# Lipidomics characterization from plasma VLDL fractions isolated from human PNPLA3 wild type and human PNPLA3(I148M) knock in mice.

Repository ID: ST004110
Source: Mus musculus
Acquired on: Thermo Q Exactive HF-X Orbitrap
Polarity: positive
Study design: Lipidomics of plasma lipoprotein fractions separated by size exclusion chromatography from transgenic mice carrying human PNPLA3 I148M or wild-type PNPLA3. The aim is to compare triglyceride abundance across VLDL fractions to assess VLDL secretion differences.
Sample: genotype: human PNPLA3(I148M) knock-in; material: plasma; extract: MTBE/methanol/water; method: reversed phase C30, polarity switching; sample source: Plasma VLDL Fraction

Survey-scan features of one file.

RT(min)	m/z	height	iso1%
19.56	343.154	1.1e5	-
19.58	740.579	1.9e5	-
19.58	207.149	1.7e5	-
19.58	240.171	1.6e5	-
19.58	453.398	1.6e5	-
19.58	531.525	1.5e5	-
19.58	510.404	1.5e5	-
19.58	212.176	1.4e5	-
19.59	963.685	3.4e5	64
19.59	265.239	2.0e5	-
19.59	255.145	1.7e5	-
19.59	378.321	1.7e5	-
19.59	746.662	1.6e5	-
19.59	281.160	1.6e5	-
19.59	320.256	1.6e5	-
19.59	263.187	1.4e5	-
19.59	279.144	1.4e5	-
19.59	295.224	1.2e5	-
19.61	1063.809	5.2e5	82
19.61	561.572	3.3e5	-
19.61	871.680	2.3e5	-
19.61	248.187	1.8e5	-
19.61	276.157	1.7e5	-
19.61	1013.699	1.7e5	-
19.61	258.156	1.6e5	-
19.61	251.125	1.4e5	-
19.61	381.340	1.3e5	-
19.61	740.701	1.3e5	-
19.61	335.219	1.3e5	-
19.61	349.235	1.2e5	-
19.62	210.180	1.8e5	-
19.62	432.281	1.6e5	-
19.62	266.148	1.6e5	-
19.62	496.385	1.5e5	-
19.62	665.598	1.5e5	-
19.62	265.003	1.4e5	-
19.62	1071.939	1.4e5	-
19.62	413.324	1.2e5	-
19.62	281.233	1.2e5	-
19.64	1018.786	2.5e5	85
19.64	272.186	1.7e5	-
19.64	744.675	1.5e5	-
19.64	746.563	1.5e5	-
19.64	289.117	1.4e5	-
19.64	325.260	1.3e5	-
19.65	286.238	1.6e5	-
19.65	211.144	1.4e5	-
19.67	551.241	2.3e5	-
19.67	872.683	1.4e5	-
19.67	209.165	1.4e5	-
19.67	229.105	1.2e5	-
19.68	399.308	4.6e5	-
19.68	257.161	1.9e5	-
19.68	218.108	1.9e5	-
19.68	257.172	1.4e5	-
19.68	337.160	1.3e5	-
19.70	897.695	4.6e5	-
19.70	341.266	3.8e5	-
19.70	816.708	3.4e5	63
19.70	308.243	2.4e5	-
19.70	321.264	1.5e5	-
19.70	381.340	1.3e5	-
19.71	917.744	2.3e5	-
19.71	766.718	1.9e5	-
19.71	265.132	1.9e5	-
19.71	307.249	1.8e5	-
19.71	406.293	1.7e5	-
19.71	246.120	1.5e5	-
19.71	341.157	1.4e5	-
19.71	278.160	1.4e5	-
19.71	354.285	1.3e5	-
19.73	369.351	1.8e5	-
19.73	297.167	1.6e5	-
19.73	761.673	1.5e5	-
19.73	323.219	1.5e5	-
19.73	230.175	1.1e5	-
19.74	344.176	3.3e5	-
19.74	381.149	2.0e5	-
19.74	343.246	1.4e5	-
19.75	219.145	2.7e5	-
19.75	262.113	1.3e5	-
19.75	333.240	1.2e5	-
19.77	210.085	1.4e5	-
19.78	791.692	1.9e5	-
19.78	309.203	1.9e5	-
19.78	645.666	1.5e5	-
19.78	689.643	1.5e5	-
19.78	659.515	1.4e5	-
19.78	294.228	1.2e5	-
19.80	242.187	2.1e5	-
19.80	409.198	1.8e5	-
19.80	261.196	1.5e5	-
19.80	261.242	1.4e5	-
19.80	251.125	1.4e5	-
19.80	667.663	1.3e5	-
19.80	513.420	1.3e5	-
19.80	1071.940	1.3e5	-
19.80	686.657	1.3e5	-
19.80	293.197	1.3e5	-
19.80	357.152	1.2e5	-
